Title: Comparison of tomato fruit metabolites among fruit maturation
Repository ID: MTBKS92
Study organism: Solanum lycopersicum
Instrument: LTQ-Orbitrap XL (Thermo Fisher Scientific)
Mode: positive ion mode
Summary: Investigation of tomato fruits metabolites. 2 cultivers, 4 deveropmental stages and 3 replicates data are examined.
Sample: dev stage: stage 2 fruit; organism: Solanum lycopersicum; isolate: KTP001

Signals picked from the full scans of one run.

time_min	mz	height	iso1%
71.98	327.129	4.7e4	-
72.04	818.412	4.0e4	-
72.07	195.088	6.9e4	-
72.07	540.947	3.9e4	50
72.20	199.316	4.0e4	-
72.30	327.124	4.4e4	-
72.34	235.175	6.9e4	-
72.43	235.176	7.9e4	-
72.56	577.883	3.5e4	-
72.69	199.315	5.5e4	-
72.69	577.900	3.4e4	-
72.73	327.145	4.2e4	-
72.86	235.192	3.1e4	-
73.05	235.174	5.0e4	-
73.12	327.138	5.2e4	-
73.28	327.155	3.3e4	-
73.35	235.176	7.7e4	-
73.35	199.308	4.3e4	-
73.35	577.972	4.3e4	-
73.38	279.159	5.8e4	-
73.38	199.311	5.7e4	-
73.41	149.023	7.7e4	-
73.41	261.148	4.4e4	-
73.54	577.924	4.1e4	-
73.57	195.088	6.4e4	-
73.57	199.311	6.2e4	-
73.57	327.160	5.0e4	-
73.61	235.187	4.3e4	-
73.61	235.168	3.3e4	-
73.67	235.176	9.3e4	-
73.70	235.185	1.0e5	-
73.74	784.585	9.1e4	42
73.80	124.015	3.2e4	-
73.86	327.129	3.2e4	-
73.90	235.186	6.9e4	24
73.96	534.937	3.7e4	-
73.99	577.750	4.0e4	-
74.02	327.180	3.9e4	-
74.02	577.519	3.8e4	-
74.05	340.348	4.3e4	-
